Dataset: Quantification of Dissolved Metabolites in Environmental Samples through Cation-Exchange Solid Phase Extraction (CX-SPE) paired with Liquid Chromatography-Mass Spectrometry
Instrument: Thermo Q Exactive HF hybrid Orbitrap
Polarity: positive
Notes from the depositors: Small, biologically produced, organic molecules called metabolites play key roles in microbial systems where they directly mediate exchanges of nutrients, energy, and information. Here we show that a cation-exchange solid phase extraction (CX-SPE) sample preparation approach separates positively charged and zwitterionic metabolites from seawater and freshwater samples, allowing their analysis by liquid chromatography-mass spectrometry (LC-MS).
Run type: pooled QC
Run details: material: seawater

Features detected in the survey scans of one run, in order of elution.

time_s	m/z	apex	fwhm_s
678	118.069	2.0e4	119
678	219.048	1.8e4	11
679	155.155	4.7e4	34
679	252.078	4.0e4	10
679	229.200	1.8e4	11
679	156.102	1.6e4	14
680	230.096	1.2e5	12
680	104.108	5.0e4	21
680	430.024	2.5e4	111
681	245.079	3.7e4	281
681	180.102	1.7e4	308
682	167.155	1.8e4	177
682	224.100	1.8e4	275
683	151.062	2.1e4	8
683	241.030	1.9e4	50
684	854.161	3.0e4	16
685	464.993	2.0e4	65
685	128.071	1.7e4	45
689	219.048	1.6e4	23
689	338.870	1.8e4	31
689	396.917	1.8e4	33
689	353.207	1.6e4	56
690	105.045	7.4e4	27
690	140.034	2.7e4	86
691	664.118	3.7e4	18
691	108.081	1.8e4	164
691	202.180	1.7e4	47
692	317.998	1.7e4	21
696	88.040	4.5e4	18
697	453.016	5.5e4	16
697	352.059	4.9e4	17
697	474.998	4.1e4	18
697	431.033	4.1e4	18
697	564.144	3.2e4	17
697	586.126	2.7e4	16
698	397.020	1.3e5	18
698	348.071	7.6e4	15
698	179.065	3.4e4	118
698	608.108	2.7e4	14
698	370.053	1.7e4	11
698	170.129	1.7e4	16
698	454.978	1.6e4	11
699	102.067	1.1e5	4
699	114.103	8.2e4	4
699	130.098	6.2e4	5
699	141.047	5.8e4	17
699	145.097	4.4e4	11
699	419.002	4.1e4	17
699	128.119	3.8e4	9
699	144.113	3.5e4	3
699	88.088	3.5e4	6
699	230.150	2.8e4	145
699	100.051	2.5e4	22
699	139.098	2.4e4	40
699	170.093	2.3e4	33
699	169.109	2.3e4	9
699	247.048	2.2e4	42
699	181.109	1.9e4	14
699	141.102	1.9e4	26
699	127.106	1.8e4	10
699	160.108	1.7e4	9
699	100.040	1.7e4	50
699	131.118	1.6e4	210
700	249.096	4.8e4	13
701	291.069	1.8e4	82
701	352.260	1.7e4	15
702	150.014	4.6e4	14
702	271.078	1.9e4	13
704	210.998	2.7e4	16
705	137.071	1.7e4	12
706	266.124	2.5e4	21
708	103.051	5.4e4	11
708	225.087	2.3e4	20
709	355.075	4.7e4	23
709	366.109	3.0e4	14
710	131.163	1.9e4	75
711	105.045	7.4e4	9
711	387.088	2.2e4	12
711	69.034	2.1e4	11
712	87.045	1.3e5	11
712	360.150	8.9e4	14
712	158.118	1.6e4	54
712	145.050	1.6e4	5
714	76.040	8.4e4	13
714	130.098	2.2e4	15
714	120.004	1.7e4	8
717	154.017	2.5e4	14
718	217.082	3.0e4	13
719	214.006	3.0e4	14
720	84.045	7.3e4	15
721	130.050	1.2e5	14
721	192.025	4.2e4	13
721	207.105	1.9e4	14
721	253.999	1.7e4	11
722	212.053	6.6e4	13
723	190.071	7.5e4	13
723	378.863	2.1e4	106
724	184.002	2.6e4	14
724	279.903	1.9e4	80
725	140.038	8.7e4	17
726	278.904	1.1e5	98
726	162.020	2.1e4	15
726	396.917	1.9e4	73
726	250.178	1.6e4	18
729	218.937	7.8e4	120
730	140.959	7.2e4	120
730	262.901	1.6e4	38
731	400.888	5.5e4	109
731	362.024	5.2e4	133
731	103.062	3.4e4	25
731	220.067	2.7e4	13
732	105.045	8.8e4	22
732	133.064	1.9e4	24
732	370.963	1.9e4	144
732	131.163	1.8e4	27
732	356.881	3.3e4	90
733	269.063	3.2e4	13
733	118.062	2.4e4	13
733	291.045	1.8e4	15
734	382.878	2.4e4	101
734	88.040	2.2e4	16
734	304.900	1.8e4	165
735	201.033	5.3e4	11
735	322.868	2.4e4	53
735	336.862	2.2e4	68
735	401.888	1.6e4	47
736	134.045	1.3e5	13
736	178.009	6.1e4	13
737	300.886	6.4e4	101
737	199.991	5.0e4	13
737	399.891	1.9e4	42
738	402.017	2.7e4	68
739	402.884	1.7e4	51
740	88.022	1.6e4	87
741	105.045	6.6e4	13
741	161.129	4.8e4	159
742	294.952	4.7e4	253
742	276.895	2.0e4	82
744	332.869	1.6e4	27
745	240.919	3.4e4	63
745	340.042	2.2e4	48
745	120.941	1.6e4	60
745	317.998	1.6e4	44
746	102.067	5.6e4	4
746	347.139	3.3e4	16
746	130.098	3.1e4	8
746	158.986	1.9e4	26
746	133.064	1.9e4	107
747	241.031	4.1e4	13
747	273.120	3.1e4	11
747	120.056	1.9e4	58
748	105.045	6.5e4	6
748	339.038	4.6e4	11
748	389.974	2.1e4	10
749	367.992	3.1e4	10
752	361.020	3.7e4	11
753	198.038	5.5e4	11
753	144.113	3.5e4	40
753	114.103	3.4e4	10
753	116.082	2.8e4	16
753	141.102	1.8e4	90
753	100.051	1.7e4	7
754	354.012	6.8e4	12
754	176.056	4.4e4	10
754	310.023	2.0e4	7
754	274.996	1.8e4	14
755	375.994	2.4e4	10
755	88.088	2.0e4	47
755	220.020	2.0e4	8
755	158.045	1.9e4	9
755	152.118	1.8e4	19
755	275.278	1.6e4	21
756	106.053	3.2e4	10
756	356.010	3.0e4	13
756	397.975	2.0e4	20
757	560.080	4.1e4	12
757	98.985	3.9e4	17
757	366.109	2.2e4	16
757	173.021	2.2e4	10
757	296.045	1.8e4	11
759	374.195	2.3e4	11
759	610.216	1.9e4	9
760	588.233	9.5e4	10
760	587.250	4.2e4	87
760	337.154	4.1e4	13
760	398.125	4.1e4	10
760	629.093	2.1e4	9
760	482.108	1.6e4	7
761	379.150	3.1e4	12
761	89.042	1.9e4	13
762	461.129	9.2e4	11
762	435.105	7.8e4	12
762	393.120	6.1e4	10
762	505.093	3.1e4	12
762	457.087	2.8e4	11
762	731.303	2.0e4	5
762	375.140	1.7e4	6
763	483.111	9.5e4	12
763	181.034	9.1e4	310
763	587.751	2.6e4	32
